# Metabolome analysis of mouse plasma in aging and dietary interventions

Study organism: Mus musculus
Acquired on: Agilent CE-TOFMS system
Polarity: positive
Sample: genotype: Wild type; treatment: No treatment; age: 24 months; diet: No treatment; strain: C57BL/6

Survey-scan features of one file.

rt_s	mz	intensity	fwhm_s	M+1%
454	182.038	2.7e3	5	-
456	457.353	2.6e3	9	-
458	84.077	2.2e3	92	-
458	67.470	2.2e3	9	-
459	129.029	7.6e3	19	-
459	288.254	6.0e3	95	-
459	122.059	2.5e3	85	-
460	457.347	2.4e3	7	-
460	107.069	4.0e3	13	-
460	377.330	3.4e3	14	-
462	66.258	7.4e3	4	-
462	93.050	4.7e3	22	-
462	135.024	3.3e3	8	-
463	153.035	6.4e3	6	-
463	457.353	2.6e3	5	-
464	66.455	5.7e3	4	-
464	197.224	2.2e3	7	-
464	67.342	2.5e3	3	-
464	267.235	2.2e3	19	-
465	66.230	8.2e3	10	-
465	66.550	4.9e3	7	-
465	68.017	4.5e3	15	-
465	66.809	3.6e3	11	-
466	66.785	3.8e3	6	-
466	67.427	2.4e3	11	-
466	162.996	3.6e3	4	-
466	59.050	2.7e3	95	-
466	64.872	2.2e3	5	-
467	69.000	4.9e3	3	-
467	66.568	4.7e3	5	-
467	251.073	2.9e3	95	-
468	205.196	7.9e3	95	-
468	403.236	6.0e3	95	-
469	97.172	4.2e3	51	-
469	165.014	2.6e3	53	-
470	377.330	2.7e3	7	-
472	64.826	2.2e3	5	-
472	153.031	7.3e3	20	-
473	67.314	2.5e3	5	-
475	68.021	4.4e3	5	-
475	179.029	3.4e3	94	-
475	150.013	3.2e3	3	-
475	138.992	2.2e3	3	-
476	105.003	6.2e3	2	-
476	130.966	5.0e3	2	-
476	237.065	4.2e3	3	-
476	171.017	3.3e3	3	-
477	311.256	8.7e3	3	20
477	443.335	6.0e3	94	31
477	325.272	5.6e3	8	-
477	341.265	3.4e3	93	-
477	385.292	3.2e3	17	-
478	52.999	2.9e3	14	-
479	95.054	6.1e3	3	-
481	363.931	2.9e3	15	-
481	655.874	2.5e3	13	-
482	74.029	3.3e3	7	-
482	575.411	2.4e3	50	-
482	473.354	2.2e3	8	-
483	295.942	2.7e3	13	-
483	587.889	2.3e3	17	-
484	540.889	4.0e3	6	-
484	531.394	2.6e3	5	-
485	310.238	6.0e3	35	-
485	65.978	5.5e3	7	-
485	457.355	4.2e3	16	-
485	66.738	2.2e3	5	-
486	501.377	2.7e3	113	-
486	55.210	2.7e3	4	-
486	553.890	2.1e3	5	-
486	159.129	3.0e3	7	-
488	325.272	7.5e3	47	19
488	608.877	5.3e3	20	-
488	540.897	4.1e3	5	-
488	531.387	3.0e3	20	-
488	338.268	2.9e3	34	-
488	676.869	2.8e3	22	-
488	444.341	2.3e3	33	-
489	473.347	2.2e3	17	-
490	369.302	7.0e3	31	21
490	426.221	3.2e3	74	-
491	472.905	2.7e3	25	-
492	159.123	2.6e3	7	-
492	336.932	2.5e3	25	-
492	113.019	2.4e3	8	-
492	65.884	7.0e3	5	-
493	413.324	5.7e3	465	-
493	157.192	3.3e3	7	-
493	356.284	2.8e3	7	-
493	66.917	2.2e3	5	-
495	385.292	3.3e3	451	29
495	225.075	2.8e3	30	-
497	93.021	2.3e3	10	-
498	245.190	2.5e3	52	-
498	200.955	2.4e3	32	-
499	253.216	4.1e3	43	-
499	429.321	2.7e3	95	-
500	65.945	7.3e3	5	-
500	297.240	5.8e3	55	-
501	65.893	7.9e3	8	-
501	281.248	4.3e3	37	-
501	93.023	2.3e3	3	-
502	267.229	6.3e3	43	-
503	158.089	6.0e3	54	-
504	225.069	2.5e3	7	-
504	356.283	2.4e3	3	-
504	457.353	3.8e3	49	-
505	66.418	4.7e3	5	-
506	153.030	3.2e3	11	-
507	68.067	2.2e3	4	-
509	531.394	2.5e3	7	-
510	66.315	5.5e3	5	-
510	97.170	4.3e3	3	-
510	66.634	3.7e3	4	-
511	117.017	4.8e3	33	-
512	66.357	5.8e3	5	-
512	122.059	3.3e3	102	-
513	68.018	4.5e3	21	-
514	117.013	4.0e3	5	-
516	66.235	7.9e3	5	-
516	66.305	6.5e3	5	-
516	111.991	2.6e3	8	-
516	182.033	2.4e3	7	-
518	153.036	8.3e3	13	-
518	135.025	5.5e3	6	-
518	84.962	4.6e3	5	-
518	67.465	2.2e3	10	-
520	93.050	3.9e3	7	-
520	67.494	2.3e3	5	-
521	66.776	3.6e3	9	-
521	67.370	2.3e3	5	-
521	115.037	2.2e3	10	-
522	147.041	4.0e3	16	-
522	97.171	3.5e3	15	-
522	117.011	3.3e3	6	-
523	66.456	5.5e3	6	-
523	107.073	3.1e3	11	-
524	129.029	6.9e3	11	-
524	97.216	2.4e3	14	-
524	67.517	2.2e3	6	-
524	182.038	2.2e3	7	-
526	119.020	7.5e3	5	-
526	165.024	6.9e3	5	-
526	163.044	4.8e3	5	-
526	104.005	4.1e3	4	-
526	457.346	3.0e3	9	-
526	76.045	2.8e3	5	-
526	102.012	2.2e3	4	-
527	66.319	6.5e3	7	-
528	93.091	4.8e3	81	-
528	66.724	3.9e3	5	-
530	68.077	2.4e3	5	-
530	101.014	2.2e3	5	-
530	84.073	2.2e3	13	-
530	129.033	6.8e3	23	-
532	117.010	3.5e3	20	-
532	66.024	8.4e3	4	-
533	66.347	6.3e3	5	-
533	267.229	3.2e3	27	-
533	107.073	3.0e3	8	-
534	66.578	4.6e3	7	-
534	66.418	5.9e3	7	-
534	67.314	2.5e3	6	-
536	66.648	4.4e3	4	-
536	101.010	2.3e3	11	-
537	66.813	3.7e3	4	-
538	66.503	5.1e3	6	-
538	107.069	3.8e3	30	-
538	90.978	2.7e3	13	-
539	66.230	8.1e3	7	-
539	165.059	5.5e3	9	-
540	153.031	6.5e3	15	-
540	116.986	5.3e3	69	-
540	68.021	4.2e3	15	-
540	83.149	2.7e3	34	-
541	90.976	2.6e3	15	-
541	51.106	2.4e3	61	-
542	67.394	2.4e3	8	-
546	66.554	4.6e3	6	-
546	64.835	2.2e3	7	-
546	84.963	2.6e3	4	-
546	67.314	2.5e3	4	-
546	101.013	2.2e3	14	-
549	67.205	3.1e3	7	-
550	457.347	2.8e3	17	-
552	67.446	2.3e3	6	-
552	84.077	2.3e3	89	-
553	116.996	5.9e3	7	-
553	369.296	4.0e3	5	-
553	297.246	2.8e3	9	-
553	67.352	2.6e3	8	-
554	311.255	5.4e3	85	-
554	66.587	4.7e3	4	-
554	66.559	4.7e3	5	-
554	68.017	4.1e3	9	-
554	101.009	2.3e3	16	-
554	66.230	8.2e3	8	-
554	153.031	7.1e3	7	-
554	66.418	5.6e3	6	-
555	67.479	2.2e3	5	-
